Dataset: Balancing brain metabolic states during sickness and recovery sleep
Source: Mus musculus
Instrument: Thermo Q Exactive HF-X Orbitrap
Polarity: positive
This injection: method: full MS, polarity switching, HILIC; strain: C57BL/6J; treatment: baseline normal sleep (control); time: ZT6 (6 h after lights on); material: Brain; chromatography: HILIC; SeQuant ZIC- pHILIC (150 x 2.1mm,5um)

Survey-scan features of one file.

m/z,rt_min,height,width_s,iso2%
118.086,13.73,7.3e6,10,-
114.091,13.78,8.2e6,8,-
337.899,13.84,1.0e7,10,-
513.863,13.84,3.5e6,10,-
185.127,13.93,2.8e7,6,-
185.127,13.99,3.0e7,7,-
114.091,13.99,8.2e6,29,-
176.971,14.01,1.1e8,19,-
118.086,14.05,6.9e6,11,-
104.070,14.05,4.5e6,16,-
158.961,14.12,3.8e6,122,-
217.998,14.16,6.2e6,17,-
118.086,14.25,6.8e6,4,-
118.086,14.31,6.4e6,24,-
193.998,14.44,4.2e7,48,-
104.071,14.44,5.2e6,15,-
114.091,14.50,7.7e6,7,-
217.998,14.61,6.1e6,20,-
104.071,14.63,4.2e6,9,-
104.070,14.74,4.2e6,7,-
118.086,14.91,7.2e6,23,-
217.998,14.91,6.4e6,12,-
104.071,14.91,4.3e6,14,-
194.085,15.02,4.0e6,7,-
193.998,15.06,3.9e7,33,-
118.086,15.23,6.5e6,17,-
217.998,15.23,5.5e6,10,-
194.084,15.25,4.1e6,26,-
217.998,15.34,6.2e6,20,-
176.971,15.38,1.0e8,48,-
114.091,15.47,8.5e6,14,-
193.998,15.60,3.7e7,20,-
114.091,15.60,8.4e6,15,-
217.998,15.66,4.9e6,15,-
550.881,15.75,4.5e6,9,3
374.917,15.77,8.2e6,9,2
104.071,15.77,4.3e6,32,-
198.953,15.79,2.4e7,14,1
572.863,15.79,4.0e6,7,4
396.899,15.81,6.3e6,8,2
418.881,15.83,4.7e6,7,-
440.863,15.83,4.4e6,6,2
128.953,15.85,1.1e7,5,-
220.935,15.85,1.1e7,9,-
462.844,15.85,3.3e6,7,-
242.917,15.87,8.1e6,8,-
264.899,15.87,6.5e6,25,-
234.918,15.88,6.9e6,5,-
286.881,15.88,4.2e6,25,-
128.953,15.94,8.4e7,6,-
114.091,15.96,8.2e6,14,-
242.917,15.98,7.8e6,9,-
128.953,16.02,1.1e8,8,1
168.946,16.02,2.0e7,12,1
234.918,16.02,1.8e7,12,1
220.935,16.02,1.2e7,20,1
340.882,16.02,7.8e6,15,-
198.953,16.03,1.9e7,74,-
274.910,16.03,1.3e7,15,1
380.874,16.03,5.6e6,15,-
446.846,16.03,5.2e6,12,-
128.953,16.09,7.7e7,7,-
144.927,16.22,3.5e6,11,-
236.909,16.30,4.4e6,15,-
214.927,16.35,8.9e6,16,-
114.091,16.37,8.5e6,29,-
217.998,16.37,3.9e6,15,-
118.086,16.39,6.6e6,69,-
104.071,16.43,4.0e6,23,-
104.070,16.56,4.2e6,11,-
374.917,16.58,7.1e6,73,2
550.880,16.58,4.0e6,85,-
114.091,16.64,8.3e6,5,-
193.998,16.67,3.4e7,70,-
217.998,16.67,4.1e6,18,-
212.095,16.71,5.3e7,64,-
217.998,16.73,4.2e6,23,-
114.091,16.81,8.8e6,17,-
114.091,17.07,8.9e6,11,-
118.086,17.07,6.4e6,33,-
528.899,17.20,8.5e6,151,-
114.091,17.31,8.7e6,9,-
194.084,17.31,4.8e6,10,-
217.998,17.31,4.1e6,25,-
104.071,17.33,4.1e6,79,-
193.998,17.39,3.3e7,32,-
114.091,17.44,8.9e6,14,-
352.935,17.48,4.7e7,154,-
194.085,17.52,4.5e6,15,-
114.091,17.59,9.0e6,8,-
118.086,17.65,6.4e6,18,-
176.971,17.67,8.8e7,169,-
118.086,17.93,6.0e6,7,-
193.998,17.95,3.3e7,45,-
118.086,18.01,5.9e6,5,-
217.998,18.05,3.9e6,30,-
118.086,18.06,6.3e6,11,-
114.091,18.36,9.1e6,20,-
217.998,18.42,3.7e6,25,-
213.098,18.44,4.5e6,177,-
